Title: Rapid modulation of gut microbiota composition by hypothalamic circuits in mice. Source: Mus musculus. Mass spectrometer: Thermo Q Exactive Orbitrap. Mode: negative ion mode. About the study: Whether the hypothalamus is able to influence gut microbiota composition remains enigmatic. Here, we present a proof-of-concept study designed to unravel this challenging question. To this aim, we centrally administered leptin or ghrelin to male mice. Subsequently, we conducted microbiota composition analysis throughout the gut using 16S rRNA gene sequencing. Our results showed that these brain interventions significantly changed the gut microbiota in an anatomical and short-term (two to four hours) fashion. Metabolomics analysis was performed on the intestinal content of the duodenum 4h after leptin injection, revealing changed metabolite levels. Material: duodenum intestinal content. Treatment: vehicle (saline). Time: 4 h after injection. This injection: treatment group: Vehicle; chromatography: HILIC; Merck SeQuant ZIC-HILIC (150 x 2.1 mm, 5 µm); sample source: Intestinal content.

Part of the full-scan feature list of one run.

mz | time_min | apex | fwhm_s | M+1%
507.2227 | 4.84 | 6.8e4 | 16 | -
145.0631 | 4.84 | 5.5e4 | 39 | -
133.0519 | 4.84 | 4.4e4 | 39 | -
63.9926 | 4.84 | 4.3e4 | 33 | -
137.0256 | 4.84 | 4.1e4 | 29 | -
151.9999 | 4.84 | 4.1e4 | 72 | -
140.9876 | 4.84 | 4.0e4 | 36 | -
125.0370 | 4.84 | 3.3e4 | 49 | -
115.0162 | 4.84 | 3.0e4 | 36 | -
134.8662 | 4.89 | 7.4e5 | 23 | -
245.1144 | 4.89 | 5.1e5 | 16 | -
133.0155 | 4.89 | 4.5e5 | 20 | -
259.0224 | 4.89 | 4.5e5 | 20 | -
142.9998 | 4.89 | 3.4e5 | 29 | -
122.9772 | 4.89 | 3.0e5 | 29 | -
99.0097 | 4.89 | 2.2e5 | 36 | -
350.1281 | 4.89 | 1.9e5 | 36 | -
211.0022 | 4.89 | 1.6e5 | 20 | -
168.0160 | 4.89 | 1.6e5 | 33 | -
308.0812 | 4.89 | 1.5e5 | 29 | -
286.0413 | 4.89 | 1.5e5 | 29 | -
243.9925 | 4.89 | 1.5e5 | 20 | -
188.0572 | 4.89 | 1.4e5 | 29 | -
261.0194 | 4.89 | 1.4e5 | 20 | -
161.0467 | 4.89 | 1.3e5 | 29 | -
359.1580 | 4.89 | 1.2e5 | 16 | -
236.0604 | 4.89 | 1.2e5 | 13 | -
268.0307 | 4.89 | 1.2e5 | 20 | -
674.3541 | 4.89 | 1.1e5 | 16 | -
417.1993 | 4.89 | 9.8e4 | 13 | -
145.0155 | 4.89 | 9.3e4 | 26 | -
267.0278 | 4.89 | 8.8e4 | 20 | -
84.0097 | 4.89 | 8.6e4 | 36 | -
395.1343 | 4.89 | 7.9e4 | 13 | -
236.0053 | 4.89 | 7.8e4 | 33 | -
155.8754 | 4.89 | 7.3e4 | 13 | -
453.1756 | 4.89 | 7.0e4 | 13 | -
114.0209 | 4.89 | 6.9e4 | 39 | -
243.0092 | 4.89 | 6.8e4 | 23 | -
265.1477 | 4.89 | 6.1e4 | 16 | -
84.9437 | 4.89 | 6.1e4 | 46 | -
363.1302 | 4.89 | 6.0e4 | 26 | -
126.9063 | 4.89 | 5.7e4 | 46 | -
69.0095 | 4.89 | 5.5e4 | 46 | -
137.0005 | 4.89 | 5.1e4 | 62 | -
109.0420 | 4.89 | 5.0e4 | 55 | -
85.0048 | 4.89 | 4.6e4 | 62 | -
230.0671 | 4.89 | 4.4e4 | 23 | -
415.1615 | 4.89 | 4.3e4 | 29 | -
176.0293 | 4.89 | 4.2e4 | 23 | -
193.0364 | 4.89 | 4.1e4 | 56 | -
170.9982 | 4.89 | 4.0e4 | 16 | -
623.3451 | 4.89 | 4.0e4 | 29 | -
179.0394 | 4.89 | 3.8e4 | 16 | -
88.0046 | 4.89 | 3.8e4 | 134 | -
141.0320 | 4.89 | 3.8e4 | 39 | -
195.0342 | 4.89 | 3.7e4 | 23 | -
140.0003 | 4.89 | 3.7e4 | 23 | -
352.1080 | 4.89 | 3.6e4 | 19 | -
232.9633 | 4.89 | 3.5e4 | 20 | -
127.0527 | 4.89 | 2.8e4 | 16 | -
556.3324 | 4.95 | 4.5e5 | 20 | -
440.1697 | 4.95 | 3.8e5 | 13 | -
231.9319 | 4.95 | 3.2e5 | 26 | -
136.8644 | 4.95 | 3.2e5 | 23 | -
375.1315 | 4.95 | 2.5e5 | 16 | -
411.1080 | 4.95 | 2.4e5 | 16 | -
245.9842 | 4.95 | 2.2e5 | 36 | -
530.2789 | 4.95 | 2.0e5 | 23 | 33
255.0882 | 4.95 | 1.9e5 | 16 | -
241.0126 | 4.95 | 1.8e5 | 29 | -
237.0257 | 4.95 | 1.7e5 | 36 | -
467.1888 | 4.95 | 1.7e5 | 13 | -
297.0464 | 4.95 | 1.4e5 | 23 | -
337.0388 | 4.95 | 1.3e5 | 16 | -
392.1750 | 4.95 | 1.3e5 | 23 | -
211.0468 | 4.95 | 1.3e5 | 26 | -
111.0101 | 4.95 | 1.2e5 | 75 | -
137.9680 | 4.95 | 1.2e5 | 33 | -
191.0203 | 4.95 | 1.2e5 | 23 | -
72.9933 | 4.95 | 1.2e5 | 29 | -
281.0910 | 4.95 | 1.1e5 | 13 | -
139.0049 | 4.95 | 1.0e5 | 33 | -
134.8960 | 4.95 | 9.7e4 | 26 | -
199.0383 | 4.95 | 9.5e4 | 20 | -
308.1098 | 4.95 | 9.3e4 | 16 | -
166.0156 | 4.95 | 9.1e4 | 46 | -
204.0704 | 4.95 | 8.6e4 | 43 | -
208.9863 | 4.95 | 8.3e4 | 23 | -
255.0099 | 4.95 | 8.1e4 | 29 | -
303.0722 | 4.95 | 8.1e4 | 13 | -
138.0209 | 4.95 | 8.0e4 | 36 | -
126.0210 | 4.95 | 7.8e4 | 39 | -
311.1685 | 4.95 | 7.2e4 | 46 | -
138.9720 | 4.95 | 6.9e4 | 39 | -
212.9994 | 4.95 | 6.3e4 | 20 | -
171.0674 | 4.95 | 5.9e4 | 49 | -
110.9771 | 4.95 | 5.8e4 | 23 | -
88.9887 | 4.95 | 5.6e4 | 29 | -
138.8614 | 4.95 | 5.6e4 | 16 | -
136.9927 | 4.95 | 5.3e4 | 20 | -
126.9304 | 4.95 | 5.3e4 | 154 | -
526.2838 | 4.95 | 5.1e4 | 13 | -
162.8952 | 4.95 | 5.1e4 | 29 | -
136.9755 | 4.95 | 4.9e4 | 16 | -
124.9893 | 4.95 | 4.7e4 | 23 | -
234.9600 | 4.95 | 4.7e4 | 23 | -
256.0753 | 4.95 | 4.5e4 | 29 | -
365.0488 | 4.95 | 4.2e4 | 36 | -
142.9251 | 4.95 | 4.1e4 | 13 | -
238.0208 | 4.95 | 3.9e4 | 16 | -
139.0161 | 4.95 | 3.9e4 | 46 | -
189.0416 | 4.95 | 3.8e4 | 26 | -
242.9914 | 4.95 | 3.8e4 | 13 | -
339.2006 | 4.95 | 3.7e4 | 39 | -
224.1295 | 4.95 | 3.6e4 | 13 | -
625.3607 | 4.95 | 3.4e4 | 16 | -
221.0306 | 4.95 | 3.4e4 | 20 | -
182.9980 | 5.00 | 2.9e5 | 65 | -
291.0986 | 5.00 | 2.3e5 | 16 | -
228.9852 | 5.00 | 1.9e5 | 39 | -
742.3607 | 5.00 | 1.0e5 | 13 | -
152.9875 | 5.00 | 6.6e4 | 36 | -
182.9228 | 5.00 | 5.8e4 | 65 | -
152.9971 | 5.00 | 5.7e4 | 33 | -
160.0626 | 5.00 | 5.5e4 | 23 | -
329.0728 | 5.00 | 4.7e4 | 26 | -
310.9321 | 5.00 | 4.7e4 | 39 | -
274.0235 | 5.00 | 4.4e4 | 26 | -
187.0986 | 5.00 | 4.4e4 | 55 | -
127.0050 | 5.00 | 4.4e4 | 39 | -
154.0158 | 5.00 | 3.8e4 | 16 | -
178.0268 | 5.00 | 3.5e4 | 52 | -
187.9424 | 5.00 | 3.1e4 | 26 | -
132.9931 | 5.06 | 8.5e5 | 105 | -
756.3424 | 5.06 | 5.4e5 | 16 | 37
333.0941 | 5.06 | 3.8e5 | 16 | -
390.0979 | 5.06 | 2.3e5 | 16 | -
228.9826 | 5.06 | 1.9e5 | 170 | -
539.1810 | 5.06 | 1.7e5 | 16 | -
289.0152 | 5.06 | 1.5e5 | 42 | -
373.0028 | 5.06 | 1.5e5 | 13 | -
110.0261 | 5.06 | 1.3e5 | 16 | -
183.0052 | 5.06 | 1.2e5 | 33 | -
127.0162 | 5.06 | 6.9e4 | 55 | -
106.0058 | 5.06 | 5.7e4 | 166 | -
465.2991 | 5.06 | 5.2e4 | 20 | -
114.9911 | 5.06 | 5.2e4 | 75 | -
766.5417 | 5.06 | 3.9e4 | 72 | -
130.0239 | 5.06 | 3.8e4 | 52 | -
182.9713 | 5.06 | 3.5e4 | 52 | -
257.0528 | 5.11 | 7.5e5 | 16 | -
151.0209 | 5.11 | 6.3e5 | 16 | -
151.0325 | 5.11 | 4.5e5 | 16 | -
664.3036 | 5.11 | 3.4e5 | 16 | 41
357.0556 | 5.11 | 3.3e5 | 16 | -
151.0190 | 5.11 | 2.1e5 | 13 | -
371.0056 | 5.11 | 2.1e5 | 16 | -
330.0242 | 5.11 | 1.4e5 | 49 | -
200.0571 | 5.11 | 1.3e5 | 13 | -
527.1646 | 5.11 | 1.3e5 | 13 | -
151.0173 | 5.11 | 1.2e5 | 16 | -
265.0190 | 5.11 | 1.1e5 | 13 | -
362.1030 | 5.11 | 1.0e5 | 20 | -
85.0300 | 5.11 | 9.8e4 | 72 | -
421.1037 | 5.11 | 9.7e4 | 13 | -
140.0366 | 5.11 | 9.0e4 | 46 | -
159.0674 | 5.11 | 8.5e4 | 52 | -
650.3246 | 5.11 | 7.3e4 | 16 | -
159.0314 | 5.11 | 6.9e4 | 36 | -
183.0556 | 5.11 | 6.1e4 | 59 | -
91.0074 | 5.16 | 5.8e5 | 26 | -
187.0038 | 5.16 | 3.4e5 | 16 | -
177.0349 | 5.16 | 3.2e5 | 20 | -
197.0324 | 5.16 | 2.9e5 | 16 | -
377.0841 | 5.16 | 2.1e5 | 13 | -
150.0241 | 5.16 | 2.1e5 | 16 | -
108.0215 | 5.16 | 1.4e5 | 13 | -
189.0006 | 5.16 | 1.2e5 | 16 | -
278.9693 | 5.16 | 1.2e5 | 16 | -
269.0662 | 5.16 | 1.1e5 | 16 | -
65.9980 | 5.16 | 1.1e5 | 13 | -
126.0322 | 5.16 | 9.7e4 | 33 | -
182.9237 | 5.16 | 6.1e4 | 59 | -
229.0874 | 5.16 | 3.9e4 | 121 | -
221.0016 | 5.16 | 3.8e4 | 43 | -
313.2389 | 5.16 | 3.8e4 | 13 | -
188.0936 | 5.22 | 1.1e5 | 13 | -
74.0378 | 5.22 | 6.6e4 | 13 | -
228.9016 | 5.22 | 4.1e4 | 85 | -
229.0098 | 5.27 | 7.8e4 | 72 | -
432.1887 | 5.27 | 5.6e4 | 13 | -
155.0475 | 5.27 | 4.4e4 | 33 | -
133.0102 | 5.33 | 1.6e5 | 13 | -
133.0208 | 5.33 | 1.4e5 | 23 | -
228.0517 | 5.33 | 5.5e4 | 39 | -
115.0050 | 5.38 | 6.6e5 | 69 | 4
134.8664 | 5.38 | 3.8e5 | 26 | -
180.0345 | 5.38 | 3.0e4 | 26 | -
138.8613 | 5.38 | 2.8e4 | 20 | -
182.9829 | 5.44 | 3.7e5 | 36 | -
180.9918 | 5.44 | 2.5e5 | 16 | -
208.0106 | 5.44 | 2.3e5 | 16 | -
136.8643 | 5.44 | 1.8e5 | 29 | -
401.1568 | 5.44 | 1.2e5 | 13 | -
706.3136 | 5.44 | 9.1e4 | 68 | -
132.9745 | 5.44 | 3.8e4 | 23 | -
660.3071 | 5.49 | 2.6e5 | 13 | -
91.0118 | 5.49 | 7.9e4 | 33 | -
185.0574 | 5.49 | 4.4e4 | 16 | -
136.0164 | 5.49 | 2.8e4 | 20 | -
129.0207 | 5.55 | 5.5e5 | 65 | -
648.3077 | 5.55 | 4.9e4 | 26 | -
125.0369 | 5.55 | 3.2e4 | 13 | -
229.0857 | 5.55 | 2.9e4 | 23 | -
68.9955 | 5.60 | 6.6e5 | 16 | -
121.0056 | 5.60 | 6.7e4 | 72 | -
91.9913 | 5.66 | 1.3e5 | 29 | -
91.0013 | 5.71 | 5.9e5 | 52 | -
230.9979 | 5.71 | 4.7e5 | 85 | -
204.0341 | 5.76 | 5.7e4 | 19 | -
327.2336 | 5.82 | 3.5e4 | 36 | -
168.9822 | 5.87 | 9.7e4 | 16 | -
514.3699 | 5.92 | 1.1e5 | 26 | -
513.9652 | 5.92 | 9.5e4 | 19 | -
337.0390 | 5.92 | 7.3e4 | 23 | -
482.2535 | 5.92 | 4.8e4 | 29 | -
128.5745 | 5.98 | 7.8e5 | 23 | -
515.3197 | 5.98 | 3.7e5 | 29 | -
128.8252 | 5.98 | 2.1e5 | 26 | -
515.3389 | 5.98 | 1.5e5 | 16 | -
271.1275 | 5.98 | 1.0e5 | 32 | -
129.0734 | 5.98 | 3.0e4 | 16 | -
270.7445 | 5.98 | 3.0e4 | 19 | -
556.3324 | 6.03 | 2.5e5 | 10 | -
547.2933 | 6.03 | 1.9e5 | 13 | -
79.9562 | 6.03 | 4.8e4 | 55 | -
312.9992 | 6.09 | 4.8e5 | 13 | -
313.2388 | 6.09 | 4.7e4 | 49 | -
128.0706 | 6.14 | 5.2e5 | 13 | -
68.9958 | 6.14 | 3.5e5 | 10 | -
203.0681 | 6.19 | 4.9e5 | 13 | -
528.2632 | 6.19 | 4.4e5 | 13 | -
91.0272 | 6.19 | 1.5e5 | 62 | -
115.0049 | 6.25 | 6.2e5 | 33 | -
417.1193 | 6.25 | 6.2e5 | 10 | -
247.0935 | 6.25 | 4.4e5 | 10 | -
226.9968 | 6.25 | 2.4e5 | 16 | -
182.9809 | 6.25 | 1.7e5 | 33 | -
182.9980 | 6.25 | 1.6e5 | 33 | -
113.9902 | 6.25 | 1.5e5 | 20 | -
66.0097 | 6.25 | 1.5e5 | 30 | -
184.9935 | 6.25 | 1.5e5 | 36 | -
136.8642 | 6.25 | 1.2e5 | 16 | -
254.0151 | 6.25 | 1.2e5 | 30 | -
134.0009 | 6.25 | 5.7e4 | 53 | -
206.0499 | 6.25 | 5.6e4 | 29 | -
94.0054 | 6.25 | 4.1e4 | 20 | -
555.2740 | 6.30 | 7.2e5 | 13 | -
132.9930 | 6.30 | 4.9e5 | 33 | -
132.8691 | 6.30 | 4.6e5 | 16 | -
134.8662 | 6.30 | 2.3e5 | 20 | -
183.0558 | 6.30 | 4.2e4 | 23 | -
182.9233 | 6.30 | 3.0e4 | 36 | -
150.9926 | 6.30 | 2.9e4 | 20 | -
706.3130 | 6.36 | 1.6e5 | 16 | -
229.0060 | 6.36 | 1.0e5 | 20 | -
509.2877 | 6.36 | 1.0e5 | 13 | -
433.2363 | 6.36 | 8.5e4 | 20 | -
303.0835 | 6.36 | 8.1e4 | 88 | -
183.0051 | 6.36 | 6.0e4 | 23 | -
130.9312 | 6.36 | 5.7e4 | 36 | -
83.0255 | 6.36 | 3.6e4 | 43 | -
125.0368 | 6.36 | 3.0e4 | 23 | -
114.9911 | 6.36 | 2.6e4 | 26 | -
507.2734 | 6.41 | 2.5e5 | 13 | -
91.0290 | 6.41 | 5.9e4 | 111 | -
499.2933 | 6.41 | 3.8e4 | 20 | -
100.9345 | 6.41 | 3.2e4 | 39 | -
774.5476 | 6.47 | 3.3e5 | 13 | 52
513.9801 | 6.47 | 9.4e4 | 20 | -
91.0150 | 6.47 | 5.4e4 | 40 | -
113.0006 | 6.47 | 5.3e4 | 30 | -
778.5781 | 6.47 | 5.0e4 | 17 | -
79.9548 | 6.47 | 4.7e4 | 30 | -
192.0676 | 6.47 | 4.1e4 | 33 | -
480.2759 | 6.47 | 3.7e4 | 17 | -
156.0675 | 6.47 | 3.3e4 | 30 | -
423.2747 | 6.47 | 2.8e4 | 36 | -
222.0810 | 6.52 | 6.1e5 | 13 | -
746.5144 | 6.52 | 4.8e5 | 13 | 42
750.5475 | 6.52 | 2.7e5 | 13 | 50
135.0197 | 6.52 | 1.2e5 | 13 | -
90.9899 | 6.52 | 5.0e4 | 33 | -
248.0797 | 6.52 | 4.9e4 | 33 | -
178.9782 | 6.52 | 4.9e4 | 40 | -
192.0345 | 6.52 | 4.3e4 | 33 | -
528.2987 | 6.58 | 5.7e5 | 17 | -
722.5155 | 6.58 | 2.4e5 | 10 | -
764.5259 | 6.58 | 2.2e5 | 23 | -
762.5113 | 6.63 | 3.4e5 | 20 | -
790.5421 | 6.63 | 2.9e5 | 17 | 53
483.2740 | 6.63 | 1.3e5 | 13 | -
327.2333 | 6.63 | 4.6e4 | 33 | -
738.5092 | 6.69 | 5.3e5 | 13 | -
189.0048 | 6.69 | 3.2e5 | 10 | -
90.9811 | 6.69 | 2.4e5 | 72 | -
886.5564 | 6.69 | 8.4e4 | 20 | -
90.9951 | 6.69 | 6.7e4 | 98 | -
91.0016 | 6.75 | 6.4e5 | 62 | -
740.5244 | 6.75 | 6.4e5 | 13 | -
857.5223 | 6.75 | 1.8e5 | 16 | 43
113.0258 | 6.80 | 5.9e4 | 59 | -
171.0786 | 6.80 | 4.6e4 | 203 | -
270.7444 | 6.80 | 3.4e4 | 33 | -
68.9957 | 6.85 | 3.4e5 | 26 | -
861.5530 | 6.96 | 4.1e5 | 13 | 49
514.3587 | 6.96 | 3.1e5 | 19 | -
514.3928 | 6.96 | 2.2e5 | 16 | -
128.8252 | 7.01 | 6.4e5 | 19 | -
513.9722 | 7.01 | 3.7e5 | 29 | 34
514.5902 | 7.01 | 3.3e5 | 13 | 37
79.9554 | 7.01 | 9.5e4 | 26 | -
79.9565 | 7.01 | 9.3e4 | 19 | -
514.3475 | 7.07 | 8.6e5 | 22 | 31
723.4811 | 7.07 | 4.6e5 | 10 | 132
514.3699 | 7.07 | 2.8e5 | 16 | -
91.9914 | 7.07 | 2.4e5 | 16 | -
91.9901 | 7.07 | 2.2e5 | 16 | -
496.2710 | 7.07 | 1.7e5 | 26 | -
271.1272 | 7.07 | 1.3e5 | 55 | -
498.2499 | 7.07 | 1.2e5 | 16 | -
706.3131 | 7.12 | 2.3e5 | 19 | 46
724.9869 | 7.12 | 1.1e5 | 13 | -
180.9822 | 7.18 | 4.9e5 | 13 | -
207.9947 | 7.18 | 1.5e5 | 13 | -
171.0786 | 7.23 | 1.0e5 | 26 | -
149.0465 | 7.28 | 7.0e5 | 32 | -
810.5310 | 7.28 | 4.6e5 | 13 | -
222.0810 | 7.28 | 4.6e5 | 13 | -
834.5292 | 7.28 | 3.4e5 | 10 | 72
287.6113 | 7.28 | 2.3e5 | 13 | -
388.0555 | 7.28 | 1.8e5 | 10 | -
182.9808 | 7.28 | 1.8e5 | 26 | -
418.0273 | 7.28 | 1.4e5 | 13 | -
146.0471 | 7.28 | 1.3e5 | 62 | -
91.0175 | 7.28 | 6.9e4 | 26 | -
118.0061 | 7.28 | 6.8e4 | 55 | -
90.9892 | 7.28 | 6.1e4 | 32 | -
173.0829 | 7.28 | 3.3e4 | 23 | -
230.9876 | 7.34 | 6.3e5 | 10 | -
132.9931 | 7.34 | 5.8e5 | 62 | -
232.9857 | 7.34 | 5.5e5 | 10 | -
187.0386 | 7.34 | 3.8e5 | 13 | -
358.0451 | 7.34 | 3.6e5 | 13 | -
309.6428 | 7.34 | 2.6e5 | 10 | -
168.0149 | 7.34 | 2.4e5 | 19 | -
214.0575 | 7.34 | 2.4e5 | 26 | -
288.6194 | 7.34 | 2.3e5 | 13 | 24
277.1557 | 7.34 | 1.9e5 | 19 | -
308.0775 | 7.34 | 1.7e5 | 10 | -
222.0270 | 7.34 | 1.2e5 | 52 | -
164.0398 | 7.34 | 1.0e5 | 13 | -
812.5435 | 7.34 | 8.8e4 | 16 | -
144.9246 | 7.34 | 5.0e4 | 32 | -
293.1760 | 7.34 | 3.9e4 | 29 | -
85.0047 | 7.34 | 3.3e4 | 32 | -
63.9926 | 7.34 | 3.2e4 | 16 | -
303.0501 | 7.39 | 7.3e5 | 13 | -
126.9237 | 7.39 | 4.5e5 | 16 | -
124.9256 | 7.39 | 4.1e5 | 16 | -
297.1272 | 7.39 | 3.7e5 | 13 | -
782.3677 | 7.39 | 3.5e5 | 13 | -
305.0467 | 7.39 | 2.7e5 | 13 | -
135.0198 | 7.39 | 2.6e5 | 55 | -
254.9333 | 7.39 | 2.5e5 | 13 | -
249.0074 | 7.39 | 2.3e5 | 13 | -
229.0056 | 7.39 | 1.5e5 | 55 | -
172.0263 | 7.39 | 1.2e5 | 32 | -
399.2754 | 7.39 | 1.2e5 | 68 | -
425.2770 | 7.39 | 9.8e4 | 10 | -
241.9803 | 7.39 | 8.3e4 | 23 | -
93.0101 | 7.39 | 8.1e4 | 62 | -
103.0411 | 7.39 | 6.9e4 | 36 | -
178.0520 | 7.39 | 6.6e4 | 26 | -
126.0321 | 7.39 | 6.6e4 | 62 | -
218.1038 | 7.39 | 5.1e4 | 29 | -
155.0474 | 7.39 | 3.1e4 | 13 | -
300.0090 | 7.44 | 4.5e5 | 13 | -
222.7653 | 7.44 | 3.5e5 | 13 | -
302.0066 | 7.44 | 3.5e5 | 13 | -
130.0522 | 7.44 | 2.9e5 | 55 | -
252.9355 | 7.44 | 2.8e5 | 13 | -
428.0135 | 7.44 | 2.8e5 | 13 | -
174.0134 | 7.44 | 2.2e5 | 55 | -
73.0297 | 7.44 | 1.8e5 | 55 | -
154.0158 | 7.44 | 1.6e5 | 52 | -
103.0048 | 7.44 | 1.5e5 | 52 | -
145.0518 | 7.44 | 1.4e5 | 59 | -
128.0189 | 7.44 | 1.3e5 | 49 | -
